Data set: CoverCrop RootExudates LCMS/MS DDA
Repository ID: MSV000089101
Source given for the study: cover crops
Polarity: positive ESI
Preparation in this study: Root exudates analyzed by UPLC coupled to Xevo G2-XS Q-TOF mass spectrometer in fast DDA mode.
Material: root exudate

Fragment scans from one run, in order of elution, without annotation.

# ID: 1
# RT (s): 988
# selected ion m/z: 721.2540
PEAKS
207.139 524;
253.295 999;
347.002 724;
381.993 500;
393.171 500;
436.414 874;
501.083 475;
675.433 550;
679.609 699;
681.946 699;
686.480 524;
686.617 450

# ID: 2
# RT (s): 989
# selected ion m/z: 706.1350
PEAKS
270.968 48;
289.160 36;
341.108 44;
367.102 103;
440.042 48;
450.099 166;
510.997 36;
564.376 40;
607.416 38;
625.959 42;
665.404 238;
666.439 36;
669.944 55;
681.548 36;
706.145 999

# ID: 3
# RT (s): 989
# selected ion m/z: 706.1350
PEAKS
226.960 48;
295.038 40;
298.040 68;
376.928 38;
412.945 80;
418.069 40;
532.956 46;
569.872 48;
575.227 50;
580.965 38;
585.609 56;
586.465 52;
608.407 48;
625.031 52;
651.559 80;
662.384 56;
663.448 54;
684.706 60;
692.761 38;
697.424 50;
700.106 42;
706.143 999

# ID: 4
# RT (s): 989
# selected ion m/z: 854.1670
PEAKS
243.935 34;
360.240 38;
379.910 40;
427.835 38;
446.843 81;
447.909 69;
497.046 33;
515.893 36;
531.953 43;
554.876 42;
651.853 33;
683.812 36;
687.147 33;
717.875 177;
727.949 38;
753.516 43;
763.543 40;
816.549 70;
827.888 45;
854.178 999

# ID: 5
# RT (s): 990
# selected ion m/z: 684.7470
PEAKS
215.142 547;
216.918 428;
226.938 452;
226.958 523;
241.979 690;
243.944 452;
245.951 547;
286.913 761;
315.298 951;
321.171 428;
328.930 999;
329.137 642;
350.964 476;
351.019 476;
352.898 500;
467.284 428;
480.929 500;
488.872 428;
650.452 785;
658.389 690

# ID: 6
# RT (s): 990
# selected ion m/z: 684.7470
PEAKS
101.071 315;
158.963 403;
229.957 421;
286.899 438;
343.074 403;
345.021 351;
377.010 473;
399.237 421;
412.855 666;
450.976 999;
528.416 438;
529.686 491;
538.294 315;
548.857 403;
548.935 351;
576.918 333;
616.511 333;
638.379 666;
645.394 368;
673.038 368

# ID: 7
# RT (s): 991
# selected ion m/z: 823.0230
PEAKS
101.073 650;
243.938 650;
371.382 724;
413.918 674;
414.858 474;
430.915 650;
550.933 999;
604.958 474;
635.906 625;
695.429 600;
709.743 525;
740.992 600;
744.002 600;
755.547 625;
781.627 749;
789.597 924;
800.537 650;
803.875 674;
805.790 824;
806.014 899;
807.519 749;
823.013 575

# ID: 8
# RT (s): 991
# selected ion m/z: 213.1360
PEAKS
91.058 527;
95.068 500;
95.086 250;
107.054 278;
123.099 278;
137.124 583;
141.112 999;
146.079 319;
153.110 341;
153.117 333

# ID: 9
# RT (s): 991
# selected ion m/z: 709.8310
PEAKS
220.999 300;
243.942 649;
301.897 366;
352.912 400;
369.888 366;
437.874 483;
575.020 350;
584.232 300;
628.946 400;
664.468 300;
665.428 300;
665.503 999;
668.793 649;
670.205 333;
708.283 333

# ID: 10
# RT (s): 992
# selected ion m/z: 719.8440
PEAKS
158.967 164;
226.956 983;
243.022 172;
243.941 999;
294.939 221;
311.933 526;
329.914 172;
362.925 540;
363.943 631;
379.921 385;
430.923 500;
432.944 270;
447.890 272;
447.913 443;
498.915 295;
515.895 303;
593.376 729;
600.971 336;
631.105 197;
652.956 246;
707.073 270;
719.845 180

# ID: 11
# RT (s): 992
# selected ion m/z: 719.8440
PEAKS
192.151 178;
226.952 625;
242.923 91;
243.946 999;
294.934 135;
311.932 279;
362.708 96;
362.919 288;
362.936 481;
363.959 96;
367.989 96;
379.929 313;
430.924 226;
447.888 96;
447.907 481;
554.869 96;
584.440 163;
678.610 130;
679.539 96;
683.643 96;
703.456 120;
707.466 106

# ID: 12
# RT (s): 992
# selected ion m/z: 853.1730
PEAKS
158.963 18;
380.936 22;
423.049 18;
512.874 19;
560.650 20;
584.944 22;
599.068 25;
637.229 44;
662.926 17;
671.879 40;
688.030 18;
695.968 19;
716.380 20;
718.823 18;
719.634 17;
740.883 35;
767.484 22;
768.616 19;
826.278 28;
838.209 58;
840.542 31;
853.176 999
